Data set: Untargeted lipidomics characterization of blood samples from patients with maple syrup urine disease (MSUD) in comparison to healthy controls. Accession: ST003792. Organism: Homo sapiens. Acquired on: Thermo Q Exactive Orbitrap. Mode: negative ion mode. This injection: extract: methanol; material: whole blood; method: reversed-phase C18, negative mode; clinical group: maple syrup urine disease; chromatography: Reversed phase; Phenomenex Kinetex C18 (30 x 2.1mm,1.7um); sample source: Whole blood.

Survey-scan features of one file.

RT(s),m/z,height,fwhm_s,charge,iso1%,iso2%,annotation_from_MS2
217,734.6669,4.6e6,5,1,51,-,
217,648.6295,4.5e6,5,1,46,11,
217,692.6568,2.9e6,3,1,49,-,
217,666.6407,1.1e6,5,1,48,-,
217,808.6130,8.6e5,5,1,60,-,
217,674.6450,3.5e5,5,-,-,-,
217,812.6532,3.0e5,6,1,45,-,
217,929.7433,2.8e5,3,-,-,-,
217,904.8682,2.4e5,6,1,65,-,
217,960.8065,2.4e5,3,1,81,-,
218,305.1976,6.2e5,90,-,-,-,
218,752.6776,2.7e5,6,1,41,-,
218,890.7232,2.6e5,3,1,53,-,
218,754.6928,2.2e5,3,-,-,-,
219,722.6675,1.9e6,3,1,48,26,
219,932.7306,1.0e6,4,1,60,-,
219,931.7608,6.5e5,4,-,-,-,
219,958.7463,5.4e5,4,1,65,-,PC 44:1; C52H102NO8P [M+CH3COO]-
219,916.7372,4.2e5,3,1,70,-,
220,714.6361,3.5e5,5,1,45,19,
221,694.6726,5.8e6,3,1,48,12,
221,736.6833,4.4e6,3,1,53,25,
221,739.6586,7.7e5,3,1,53,23,
221,720.6883,5.6e5,3,1,47,-,
221,676.6611,3.8e5,3,1,46,17,
221,670.6287,3.8e5,3,-,-,-,
221,697.6506,3.3e5,7,1,47,-,
222,703.5986,3.3e5,11,1,25,-,
222,708.6879,2.8e5,3,1,44,-,
223,701.5948,2.0e6,11,-,-,-,
223,641.5730,2.4e5,12,1,56,16,
223,722.7039,5.3e5,2,1,55,15,
223,715.6107,5.0e5,13,1,56,19,
224,785.6709,2.9e5,15,1,62,28,
226,835.6604,2.5e5,3,1,66,51,
226,861.6755,3.3e5,3,1,81,46,
226,911.6910,2.6e5,3,1,68,-,
227,887.6902,4.5e5,3,1,76,47,
227,937.7057,2.2e5,3,1,93,-,
227,913.7049,4.7e5,4,1,83,-,
227,911.7354,2.5e5,3,1,65,-,
228,863.6910,4.5e5,3,1,60,-,
228,937.7509,3.5e5,3,1,61,-,
228,887.7340,3.4e5,4,1,57,-,
229,889.7068,1.1e6,2,1,69,-,
229,913.7508,7.9e5,3,1,56,-,
229,916.7258,6.0e5,2,-,-,-,
229,939.7182,2.7e5,4,1,85,-,
229,963.7662,2.4e5,3,1,75,-,
229,915.7181,6.3e5,4,-,-,-,
229,939.7659,4.2e5,4,1,66,-,
229,941.7313,2.3e5,5,-,-,-,
229,942.7394,2.2e5,4,1,73,-,
230,965.7815,2.2e5,3,1,69,-,
231,889.7506,4.5e5,3,1,59,-,
231,865.7068,4.5e5,3,1,63,46,
231,915.7660,1.3e6,3,1,64,-,
231,891.7221,1.3e6,2,1,68,51,
231,918.7408,5.5e5,2,-,-,-,
231,941.7813,5.3e5,3,1,59,-,
231,917.7322,5.0e5,5,-,-,-,
232,365.2187,2.9e5,84,-,-,-,
232,235.9735,4.6e5,70,1,6,-,
232,891.7662,4.5e5,3,1,62,-,
232,184.0971,3.8e5,67,1,10,-,
232,171.1017,3.2e5,31,1,10,-,
232,129.0544,3.2e5,17,-,-,-,
232,239.0775,2.4e5,12,-,-,-,
233,917.7815,1.5e6,3,1,60,17,
233,287.9945,2.2e5,64,-,-,-,
233,893.7378,1.2e6,3,1,68,50,
233,943.7969,5.3e5,2,1,66,-,
233,867.7226,3.3e5,3,1,62,39,
234,920.7565,6.1e5,3,1,75,27,
234,919.7484,5.1e5,5,-,-,-,
236,311.1689,6.4e6,63,1,19,4,C17H27O3S-
236,325.1845,6.3e6,63,1,19,4,C18H29O3S-
236,283.2643,5.0e6,68,-,-,-,
236,339.2001,4.0e6,63,1,20,5,C19H31O3S-
236,297.1531,2.0e6,63,1,18,6,C16H25O3S-
236,265.1481,6.2e5,63,1,14,5,
236,922.7727,3.1e5,2,1,65,28,
239,389.3097,4.0e6,54,1,24,3,
279,209.9486,2.5e5,46,-,-,-,
281,321.0830,2.2e5,42,1,15,-,
283,201.0251,1.7e6,4,1,11,14,
283,217.0029,1.4e6,5,1,7,2,
283,234.9758,1.1e6,6,1,5,37,
285,141.0158,3.1e6,8,1,5,1,
285,223.0200,2.6e5,4,1,6,-,
285,305.0237,2.3e5,4,1,9,-,
285,158.9746,1.4e6,12,1,3,3,
289,810.5301,4.4e5,6,1,49,23,
